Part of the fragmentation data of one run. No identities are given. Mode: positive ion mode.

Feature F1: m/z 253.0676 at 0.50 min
84.015; 228 / 106.039; 1000 / 107.042; 83 / 118.039; 76 / 120.056; 625
130.025; 80 / 133.052; 253 / 136.038; 76 / 144.057; 135 / 161.048; 88
171.071; 967 / 172.056; 102 / 172.077; 148 / 189.046; 208 / 190.030; 104
195.093; 83 / 217.080; 552 / 218.065; 130

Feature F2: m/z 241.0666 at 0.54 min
84.015; 1000 / 94.000; 181 / 107.033; 140 / 108.017; 96 / 112.013; 875
122.035; 161 / 136.015; 93 / 149.048; 404 / 150.033; 209 / 153.044; 96
159.033; 121 / 160.017; 170 / 167.976; 84 / 177.046; 652 / 178.030; 441
195.057; 206 / 205.043; 88 / 224.038; 136

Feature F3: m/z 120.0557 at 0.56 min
65.007; 60 / 77.008; 413 / 78.012; 74 / 91.027; 377 / 95.019; 97
102.021; 58 / 103.028; 1000 / 104.033; 60 / 105.017; 255 / 118.037; 61
120.055; 147

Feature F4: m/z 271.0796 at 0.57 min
84.015; 150 / 96.016; 100 / 109.013; 91 / 124.015; 152 / 130.026; 44
133.052; 708 / 134.036; 47 / 134.054; 48 / 161.050; 244 / 162.034; 122
163.065; 67 / 179.062; 69 / 189.047; 1000 / 190.031; 213 / 207.059; 213
208.042; 86 / 235.055; 83 / 236.039; 97

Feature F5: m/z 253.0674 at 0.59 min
84.014; 129 / 96.017; 84 / 106.037; 81 / 109.013; 183 / 124.015; 113
133.052; 1000 / 134.034; 64 / 134.055; 57 / 152.012; 84 / 155.023; 61
161.050; 211 / 162.034; 138 / 163.066; 56 / 179.061; 93 / 189.047; 778
190.031; 180 / 207.059; 140 / 208.045; 56

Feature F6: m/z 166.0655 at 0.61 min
77.009; 85 / 79.024; 77 / 84.931; 14 / 91.026; 113 / 93.042; 87
95.021; 43 / 102.019; 23 / 103.027; 905 / 104.030; 52 / 105.018; 59
107.023; 23 / 118.041; 17 / 119.046; 29 / 120.056; 1000 / 121.059; 55

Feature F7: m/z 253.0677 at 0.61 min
84.016; 205 / 96.017; 88 / 109.013; 166 / 124.015; 134 / 133.052; 1000
134.037; 108 / 134.053; 81 / 155.024; 86 / 161.050; 325 / 162.034; 123
163.066; 93 / 179.061; 78 / 189.047; 721 / 190.031; 155 / 191.060; 90
207.060; 111 / 208.044; 117 / 236.043; 83

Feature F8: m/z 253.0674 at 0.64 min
84.015; 238 / 96.017; 72 / 106.038; 100 / 109.013; 179 / 124.013; 104
133.052; 1000 / 134.057; 83 / 155.019; 85 / 161.049; 290 / 162.034; 243
171.071; 73 / 179.063; 111 / 180.010; 79 / 189.047; 739 / 190.033; 183
192.047; 81 / 207.057; 86 / 236.041; 92

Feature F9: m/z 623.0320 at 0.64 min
289.931; 53 / 290.914; 41 / 331.944; 94 / 333.939; 39 / 351.952; 60
373.952; 39 / 393.963; 166 / 413.973; 94 / 415.966; 103 / 455.981; 152
457.979; 65 / 475.990; 205 / 477.985; 283 / 540.003; 864 / 541.006; 82
558.015; 258 / 623.031; 1000

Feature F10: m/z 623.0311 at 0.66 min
289.929; 62 / 331.944; 111 / 351.950; 70 / 353.947; 41 / 393.963; 238
413.970; 122 / 415.967; 137 / 455.984; 178 / 457.979; 56 / 475.989; 209
477.984; 347 / 478.980; 49 / 540.003; 979 / 541.007; 95 / 558.015; 307
623.032; 1000

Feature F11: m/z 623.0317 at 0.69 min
125.967; 49 / 289.931; 69 / 331.944; 118 / 351.951; 94 / 353.946; 48
393.962; 227 / 413.970; 141 / 415.967; 142 / 455.981; 200 / 457.978; 62
475.990; 211 / 477.986; 407 / 540.004; 946 / 541.007; 98 / 558.015; 328
623.031; 1000

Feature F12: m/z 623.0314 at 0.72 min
269.925; 45 / 289.931; 76 / 331.945; 119 / 333.940; 48 / 351.951; 97
353.946; 44 / 393.962; 208 / 395.958; 46 / 413.970; 135 / 415.965; 128
455.983; 193 / 457.978; 48 / 475.989; 235 / 477.985; 393 / 540.004; 972
541.004; 82 / 558.014; 329 / 623.031; 1000

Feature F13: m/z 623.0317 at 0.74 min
269.925; 44 / 289.930; 60 / 331.944; 95 / 333.940; 45 / 351.952; 72
353.948; 43 / 373.957; 43 / 393.962; 201 / 413.970; 126 / 415.966; 119
455.984; 180 / 457.980; 61 / 475.990; 185 / 477.985; 348 / 540.005; 937
541.005; 97 / 558.014; 301 / 623.032; 1000

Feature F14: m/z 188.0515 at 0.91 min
84.931; 20 / 91.026; 198 / 115.028; 415 / 116.032; 72 / 117.033; 119
118.040; 1000 / 119.042; 111 / 140.026; 20 / 142.042; 226 / 143.050; 731
144.057; 296 / 145.059; 60 / 146.038; 414 / 147.039; 43 / 155.039; 73
160.054; 23 / 170.039; 91 / 188.052; 22

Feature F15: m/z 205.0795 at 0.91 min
91.026; 67 / 115.029; 164 / 117.033; 128 / 118.040; 1000 / 119.043; 50
130.041; 182 / 132.057; 290 / 142.042; 231 / 143.050; 410 / 144.058; 435
145.062; 31 / 146.037; 971 / 147.041; 70 / 155.039; 67 / 159.070; 174
160.055; 32 / 170.039; 185 / 188.051; 156

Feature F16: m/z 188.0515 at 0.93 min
84.930; 26 / 90.019; 18 / 91.026; 161 / 115.029; 358 / 116.035; 69
117.033; 133 / 118.040; 1000 / 119.042; 57 / 128.027; 15 / 142.042; 243
143.050; 772 / 144.056; 244 / 145.062; 26 / 146.038; 224 / 147.041; 29
155.039; 52 / 170.040; 94 / 188.051; 15

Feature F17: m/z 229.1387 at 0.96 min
70.034; 412 / 72.049; 61 / 86.068; 336 / 116.045; 1000 / 117.046; 49
132.905; 37 / 136.929; 31 / 185.054; 38 / 188.994; 35

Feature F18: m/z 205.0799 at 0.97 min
84.931; 41 / 91.027; 57 / 115.029; 165 / 116.031; 50 / 117.035; 92
118.040; 1000 / 130.041; 89 / 131.052; 55 / 132.057; 213 / 142.041; 199
143.049; 360 / 144.058; 420 / 145.045; 51 / 146.037; 963 / 147.040; 64
159.071; 180 / 170.038; 232 / 188.053; 87

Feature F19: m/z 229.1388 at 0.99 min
69.039; 79 / 70.034; 362 / 86.068; 555 / 116.045; 1000 / 117.048; 78
118.919; 55 / 130.978; 63 / 133.077; 65 / 163.015; 80

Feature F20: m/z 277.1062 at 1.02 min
84.014; 61 / 91.025; 117 / 115.028; 105 / 124.056; 54 / 130.040; 146
130.978; 64 / 132.057; 569 / 133.061; 61 / 142.044; 102 / 144.058; 514
156.960; 72 / 159.069; 1000 / 160.054; 131 / 160.076; 99 / 170.041; 230
171.071; 59 / 179.062; 64 / 212.935; 54

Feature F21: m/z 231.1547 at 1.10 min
72.050; 1000 / 84.931; 50 / 86.068; 380 / 116.042; 57 / 132.080; 127
145.078; 48 / 154.979; 49 / 195.094; 49

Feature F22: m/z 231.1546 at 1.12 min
72.050; 1000 / 73.057; 51 / 86.068; 287 / 116.044; 101 / 132.078; 57
143.066; 44

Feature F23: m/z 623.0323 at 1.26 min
289.933; 43 / 290.916; 43 / 331.942; 75 / 351.949; 65 / 353.945; 39
393.963; 181 / 413.971; 111 / 415.967; 122 / 455.983; 149 / 457.976; 52
475.989; 187 / 477.987; 355 / 540.003; 868 / 541.007; 91 / 558.015; 267
623.031; 1000

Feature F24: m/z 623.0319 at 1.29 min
289.931; 47 / 331.944; 79 / 351.952; 55 / 353.947; 48 / 393.963; 199
413.971; 102 / 415.966; 122 / 455.982; 154 / 457.980; 52 / 475.990; 162
477.985; 351 / 540.004; 824 / 541.007; 85 / 558.015; 264 / 623.032; 1000

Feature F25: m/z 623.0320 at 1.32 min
289.931; 46 / 331.944; 106 / 351.951; 65 / 353.948; 40 / 393.964; 186
413.970; 124 / 415.967; 109 / 455.982; 161 / 457.979; 49 / 475.990; 162
477.985; 301 / 540.004; 838 / 541.006; 100 / 558.015; 272 / 623.032; 1000

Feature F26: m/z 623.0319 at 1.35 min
289.930; 53 / 331.943; 90 / 351.953; 67 / 353.948; 59 / 393.965; 172
395.960; 48 / 413.969; 126 / 415.966; 106 / 455.983; 153 / 457.979; 48
475.992; 187 / 477.985; 318 / 540.004; 832 / 541.010; 83 / 558.014; 301
623.032; 1000

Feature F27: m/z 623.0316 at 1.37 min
289.932; 59 / 331.945; 107 / 351.953; 56 / 353.947; 37 / 393.964; 180
413.969; 122 / 415.966; 124 / 455.982; 157 / 457.978; 41 / 475.990; 192
477.985; 274 / 478.982; 37 / 540.004; 827 / 541.006; 70 / 558.016; 263
623.032; 1000

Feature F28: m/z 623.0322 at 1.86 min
289.932; 51 / 331.945; 117 / 351.953; 74 / 353.947; 53 / 393.963; 177
413.970; 124 / 415.966; 120 / 455.981; 147 / 457.980; 67 / 475.989; 181
477.984; 307 / 540.004; 892 / 541.005; 94 / 558.015; 291 / 623.031; 1000

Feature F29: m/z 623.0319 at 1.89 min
269.925; 40 / 289.929; 61 / 331.944; 69 / 351.950; 79 / 393.963; 133
413.971; 105 / 415.966; 83 / 455.980; 176 / 457.976; 40 / 475.990; 183
477.985; 302 / 540.004; 854 / 541.007; 95 / 558.013; 264 / 623.031; 1000

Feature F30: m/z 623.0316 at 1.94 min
269.923; 52 / 289.931; 59 / 290.914; 39 / 331.943; 88 / 351.952; 68
353.946; 42 / 393.964; 178 / 413.969; 123 / 415.966; 105 / 455.982; 193
457.980; 50 / 475.990; 187 / 477.986; 304 / 478.978; 52 / 540.003; 868
541.005; 81 / 558.014; 260 / 623.031; 1000

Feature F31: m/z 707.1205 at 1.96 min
86.069; 289 / 177.031; 42 / 602.012; 49 / 622.027; 396 / 623.049; 78
644.013; 1000 / 645.015; 188

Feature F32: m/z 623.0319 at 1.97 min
289.931; 44 / 331.943; 98 / 351.952; 59 / 353.946; 39 / 393.963; 169
413.969; 100 / 415.966; 93 / 455.984; 143 / 457.978; 58 / 475.991; 173
477.985; 286 / 540.004; 812 / 541.007; 92 / 558.016; 290 / 623.031; 1000

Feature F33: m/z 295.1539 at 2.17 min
91.026; 238 / 94.037; 30 / 105.044; 38 / 118.038; 61 / 119.025; 135
121.052; 37 / 136.052; 1000 / 137.054; 68 / 186.987; 30

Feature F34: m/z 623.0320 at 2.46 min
287.937; 40 / 289.930; 67 / 290.915; 41 / 331.945; 98 / 351.951; 75
373.955; 43 / 393.964; 211 / 395.957; 39 / 413.970; 106 / 415.967; 123
455.982; 181 / 457.978; 51 / 475.989; 196 / 477.986; 306 / 540.004; 890
541.007; 96 / 558.014; 310 / 623.031; 1000

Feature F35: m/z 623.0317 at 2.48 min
269.927; 47 / 289.931; 60 / 331.944; 89 / 333.939; 48 / 351.950; 48
391.968; 41 / 393.963; 196 / 413.971; 149 / 415.967; 120 / 455.982; 169
457.979; 62 / 475.989; 202 / 477.985; 333 / 478.986; 49 / 540.004; 879
541.004; 79 / 558.015; 280 / 623.033; 1000

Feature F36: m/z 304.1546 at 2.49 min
72.050; 61 / 86.068; 46 / 98.031; 39 / 116.044; 40 / 118.041; 57
130.041; 98 / 132.057; 445 / 142.043; 168 / 144.058; 388 / 146.037; 260
159.071; 1000 / 160.073; 92 / 170.040; 152 / 171.044; 55 / 188.052; 612
189.054; 104 / 205.081; 56 / 287.124; 73

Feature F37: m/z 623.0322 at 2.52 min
289.931; 49 / 331.944; 80 / 351.950; 61 / 393.962; 177 / 413.972; 99
415.968; 85 / 455.983; 146 / 457.981; 63 / 475.991; 139 / 477.985; 330
540.004; 893 / 541.008; 88 / 558.016; 250 / 623.031; 1000

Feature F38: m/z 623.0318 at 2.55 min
289.931; 44 / 331.943; 81 / 351.953; 71 / 353.948; 38 / 373.958; 38
393.964; 185 / 413.971; 78 / 415.967; 98 / 455.984; 163 / 457.982; 40
475.991; 187 / 477.985; 339 / 540.004; 789 / 541.006; 78 / 558.016; 201
623.031; 1000

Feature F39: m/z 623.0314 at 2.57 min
289.930; 47 / 331.942; 78 / 351.950; 72 / 393.963; 181 / 413.970; 100
415.966; 119 / 455.983; 162 / 457.977; 74 / 475.988; 170 / 477.985; 345
540.004; 865 / 541.009; 99 / 558.016; 270 / 623.031; 1000

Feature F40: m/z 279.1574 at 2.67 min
69.039; 172 / 70.042; 52 / 81.039; 89 / 84.016; 46 / 84.934; 56
86.068; 1000 / 87.071; 45 / 91.025; 38 / 95.057; 61 / 107.018; 53
115.028; 42 / 117.044; 66 / 120.056; 780 / 147.054; 40 / 148.996; 44
166.065; 122 / 191.066; 68 / 204.070; 39

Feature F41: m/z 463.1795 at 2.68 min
130.023; 52 / 149.085; 53 / 193.077; 83 / 209.079; 67 / 210.103; 79
211.081; 50 / 218.174; 52 / 227.084; 57 / 280.115; 66 / 322.128; 518
323.134; 111 / 340.141; 1000 / 341.141; 101 / 342.142; 75 / 445.165; 55
463.175; 369

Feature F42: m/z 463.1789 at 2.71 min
149.084; 151 / 193.078; 108 / 276.123; 85 / 322.129; 1000 / 323.135; 238
340.140; 623 / 341.142; 78 / 445.168; 326 / 446.163; 45 / 463.181; 293

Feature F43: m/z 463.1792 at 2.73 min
136.052; 39 / 147.072; 30 / 149.083; 112 / 163.066; 69 / 191.061; 41
193.078; 317 / 194.081; 58 / 209.075; 37 / 223.092; 32 / 276.121; 70
322.130; 1000 / 323.133; 288 / 324.135; 28 / 340.141; 37 / 435.189; 27
445.165; 168 / 446.165; 67 / 463.182; 256

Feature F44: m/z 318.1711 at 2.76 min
86.068; 404 / 110.951; 51 / 144.059; 131 / 146.038; 289 / 147.041; 54
159.071; 148 / 188.052; 1000 / 189.055; 210 / 197.037; 57 / 205.075; 139
215.043; 60

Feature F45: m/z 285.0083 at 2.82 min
61.896; 40 / 80.020; 58 / 92.021; 844 / 93.025; 72 / 108.018; 1000
109.019; 57 / 110.033; 83 / 120.060; 46 / 129.993; 136 / 130.975; 45
131.989; 69 / 155.989; 780 / 156.992; 71 / 157.985; 57 / 184.968; 44
213.050; 40 / 227.117; 41

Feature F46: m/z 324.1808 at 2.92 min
97.051; 45 / 111.023; 30 / 122.071; 117 / 149.083; 47 / 163.102; 50
165.116; 109 / 193.078; 82 / 194.085; 57 / 219.171; 34 / 234.182; 37
235.168; 35 / 278.172; 209 / 324.180; 1000

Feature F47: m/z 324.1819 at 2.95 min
86.068; 22 / 120.055; 35 / 122.071; 115 / 123.076; 45 / 149.081; 47
163.099; 32 / 165.118; 120 / 187.019; 23 / 193.080; 77 / 194.086; 58
211.125; 83 / 222.101; 24 / 235.176; 33 / 263.161; 23 / 278.173; 166
279.180; 26 / 280.182; 23 / 324.181; 1000

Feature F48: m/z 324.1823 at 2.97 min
108.056; 42 / 110.050; 46 / 122.073; 68 / 124.089; 71 / 148.088; 45
149.086; 55 / 164.099; 47 / 165.114; 47 / 167.066; 39 / 193.079; 86
194.084; 66 / 211.129; 65 / 235.161; 55 / 237.079; 51 / 261.147; 84
278.172; 195 / 281.193; 55 / 324.181; 1000

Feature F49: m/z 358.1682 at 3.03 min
86.069; 74 / 88.084; 50 / 108.058; 51 / 116.047; 59 / 120.055; 104
122.072; 53 / 149.085; 74 / 154.052; 64 / 193.081; 137 / 194.086; 139
197.090; 72 / 199.105; 131 / 245.113; 175 / 297.152; 60 / 312.160; 105
337.194; 61 / 358.168; 1000

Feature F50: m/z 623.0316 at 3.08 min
289.931; 44 / 290.917; 46 / 291.927; 49 / 331.944; 86 / 351.952; 80
353.948; 49 / 393.963; 168 / 413.970; 149 / 415.965; 120 / 455.983; 159
457.979; 56 / 475.989; 201 / 477.985; 271 / 478.986; 51 / 540.003; 867
541.006; 88 / 558.014; 287 / 623.031; 1000

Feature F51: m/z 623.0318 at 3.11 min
289.932; 61 / 290.915; 54 / 331.943; 100 / 351.951; 61 / 353.946; 43
373.957; 46 / 393.963; 195 / 413.970; 148 / 415.966; 137 / 455.982; 153
457.978; 62 / 475.989; 172 / 477.985; 348 / 540.004; 908 / 541.005; 88
558.014; 284 / 623.031; 1000

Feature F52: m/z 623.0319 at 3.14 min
287.935; 45 / 289.931; 59 / 290.915; 41 / 291.929; 47 / 331.944; 115
351.950; 68 / 353.947; 49 / 393.964; 234 / 413.970; 150 / 415.967; 125
455.984; 184 / 457.976; 48 / 475.990; 211 / 477.984; 354 / 540.004; 973
541.005; 100 / 558.015; 315 / 623.031; 1000

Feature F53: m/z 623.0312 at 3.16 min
289.930; 60 / 291.925; 40 / 331.944; 107 / 333.939; 47 / 351.952; 87
353.946; 45 / 393.964; 188 / 395.960; 55 / 413.969; 119 / 415.967; 139
455.981; 176 / 457.976; 70 / 475.990; 189 / 477.984; 323 / 540.004; 896
541.006; 108 / 558.015; 271 / 623.031; 1000

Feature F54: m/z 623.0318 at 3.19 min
269.924; 39 / 289.931; 65 / 331.944; 99 / 351.951; 88 / 353.948; 40
393.964; 228 / 395.960; 45 / 413.970; 141 / 415.966; 124 / 455.984; 163
457.978; 55 / 475.989; 225 / 477.987; 345 / 540.004; 901 / 541.008; 106
558.015; 327 / 623.032; 1000

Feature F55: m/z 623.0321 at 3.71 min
289.931; 58 / 331.943; 101 / 351.952; 63 / 353.946; 44 / 393.964; 217
413.969; 138 / 415.967; 139 / 455.983; 166 / 457.974; 52 / 475.989; 178
477.985; 377 / 478.988; 48 / 540.004; 861 / 541.008; 91 / 558.016; 280
623.032; 1000

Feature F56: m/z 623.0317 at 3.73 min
289.931; 77 / 331.943; 108 / 351.952; 66 / 353.947; 45 / 393.963; 240
413.971; 134 / 415.967; 155 / 455.982; 193 / 457.980; 61 / 475.990; 199
477.986; 380 / 478.978; 50 / 540.004; 951 / 541.007; 118 / 558.015; 292
623.032; 1000

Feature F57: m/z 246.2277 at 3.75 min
70.034; 28 / 88.047; 67 / 98.946; 10 / 102.063; 56 / 106.059; 95
109.075; 10 / 121.074; 11 / 124.064; 10 / 184.186; 23 / 202.201; 26
228.217; 176 / 229.217; 29 / 244.189; 8 / 246.228; 1000

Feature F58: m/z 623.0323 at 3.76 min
269.924; 45 / 289.932; 49 / 291.926; 40 / 331.944; 95 / 351.951; 67
373.957; 38 / 393.963; 199 / 395.962; 40 / 413.970; 113 / 415.965; 119
455.984; 146 / 457.979; 53 / 475.989; 162 / 477.985; 329 / 540.004; 855
541.007; 84 / 558.015; 293 / 623.032; 1000

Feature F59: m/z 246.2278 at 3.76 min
70.034; 49 / 71.019; 42 / 79.023; 43 / 88.048; 223 / 95.058; 61
102.065; 74 / 106.060; 133 / 144.974; 33 / 163.128; 48 / 202.199; 59
228.216; 188 / 246.228; 1000

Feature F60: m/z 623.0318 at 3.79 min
289.930; 60 / 290.916; 43 / 331.944; 123 / 333.938; 39 / 351.951; 75
353.946; 45 / 393.964; 161 / 413.969; 114 / 415.965; 123 / 455.981; 166
457.977; 71 / 475.991; 197 / 477.984; 332 / 478.984; 42 / 540.005; 955
541.006; 83 / 558.015; 331 / 623.031; 1000

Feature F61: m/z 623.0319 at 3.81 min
269.924; 53 / 289.930; 57 / 331.943; 116 / 351.951; 97 / 393.964; 252
413.969; 153 / 415.967; 152 / 416.952; 45 / 455.981; 192 / 457.978; 74
475.989; 193 / 477.984; 403 / 540.004; 1000 / 541.007; 91 / 558.014; 340
623.031; 990

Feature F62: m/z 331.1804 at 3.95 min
129.048; 62 / 145.043; 90 / 146.048; 60 / 147.057; 38 / 157.044; 76
159.059; 69 / 161.075; 140 / 171.062; 147 / 172.066; 53 / 188.063; 65
189.069; 50 / 203.089; 1000 / 204.092; 209 / 215.088; 165 / 227.125; 136
229.105; 159 / 230.113; 37 / 331.181; 469

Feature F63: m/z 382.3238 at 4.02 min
114.103; 82 / 170.170; 722 / 171.171; 162 / 175.011; 59 / 242.198; 510
243.199; 64 / 254.195; 52 / 382.324; 1000

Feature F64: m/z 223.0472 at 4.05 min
73.014; 138 / 97.938; 148 / 105.044; 140 / 116.907; 142 / 130.976; 134
151.113; 182 / 176.961; 254 / 190.982; 880 / 194.972; 187 / 207.015; 982
208.021; 156 / 208.994; 1000

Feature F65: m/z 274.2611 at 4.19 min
70.034; 33 / 71.055; 6 / 88.047; 94 / 102.064; 42 / 106.060; 98
212.221; 13 / 230.233; 37 / 256.249; 183 / 257.253; 30 / 274.261; 1000

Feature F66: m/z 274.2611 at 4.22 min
70.034; 14 / 84.933; 9 / 88.047; 81 / 102.065; 46 / 106.060; 144
158.903; 9 / 163.091; 10 / 212.218; 19 / 230.229; 40 / 231.235; 19
256.250; 195 / 257.250; 36 / 274.261; 1000

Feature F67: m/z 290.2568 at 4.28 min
88.048; 130 / 103.030; 46 / 116.043; 66 / 118.060; 52 / 210.201; 60
242.232; 1000 / 243.237; 84 / 272.242; 71 / 288.241; 64 / 290.259; 215

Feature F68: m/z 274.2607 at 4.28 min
86.031; 62 / 93.042; 24 / 100.049; 200 / 106.057; 43 / 112.966; 25
254.234; 1000 / 255.237; 113 / 256.248; 69 / 257.256; 62 / 272.242; 150
274.263; 476

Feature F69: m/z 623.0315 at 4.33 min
269.924; 40 / 289.930; 72 / 291.925; 46 / 331.944; 80 / 351.950; 94
353.949; 39 / 373.958; 48 / 393.963; 195 / 413.972; 145 / 415.966; 133
455.983; 175 / 457.978; 54 / 475.989; 214 / 477.985; 329 / 540.004; 916
541.004; 87 / 558.015; 297 / 623.031; 1000

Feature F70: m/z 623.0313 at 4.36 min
289.931; 59 / 291.926; 51 / 331.943; 109 / 351.950; 56 / 352.935; 43
373.955; 40 / 393.963; 240 / 413.971; 132 / 415.968; 120 / 455.981; 197
457.978; 67 / 475.989; 203 / 477.985; 365 / 540.004; 950 / 541.008; 107
558.015; 328 / 623.032; 1000

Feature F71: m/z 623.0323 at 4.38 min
269.922; 56 / 289.930; 73 / 290.917; 51 / 331.944; 99 / 351.951; 62
393.964; 185 / 413.970; 113 / 415.967; 133 / 455.982; 196 / 457.977; 63
475.989; 228 / 477.986; 331 / 540.005; 905 / 541.008; 113 / 558.013; 263
623.033; 1000

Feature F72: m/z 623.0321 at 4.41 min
125.968; 47 / 269.924; 48 / 289.932; 60 / 331.944; 107 / 351.951; 107
353.947; 59 / 393.963; 222 / 413.970; 132 / 415.965; 138 / 455.983; 188
457.979; 82 / 475.990; 209 / 477.984; 387 / 478.979; 45 / 540.004; 991
541.007; 103 / 558.016; 264 / 623.032; 1000

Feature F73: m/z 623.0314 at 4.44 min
289.931; 84 / 311.937; 42 / 331.943; 126 / 351.950; 75 / 353.947; 49
393.964; 190 / 395.959; 39 / 413.972; 107 / 415.969; 115 / 455.982; 163
457.979; 51 / 475.991; 205 / 477.986; 374 / 540.004; 1000 / 541.006; 112
558.015; 322 / 623.032; 987

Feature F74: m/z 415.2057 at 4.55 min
91.027; 36 / 107.059; 128 / 119.060; 1000 / 120.063; 101 / 133.041; 40
135.057; 222 / 136.060; 32 / 192.990; 23 / 194.062; 24

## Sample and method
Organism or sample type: Leucoagaricus atrodisca
Acquired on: impact HD
Study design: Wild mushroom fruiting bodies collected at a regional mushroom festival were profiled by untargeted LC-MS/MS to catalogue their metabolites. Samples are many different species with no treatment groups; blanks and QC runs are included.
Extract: methanol
Material: mushroom fruiting body tissue
Setting: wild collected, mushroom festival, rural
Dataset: Mount Pisgah Mushrooms 2019 Samples
MassIVE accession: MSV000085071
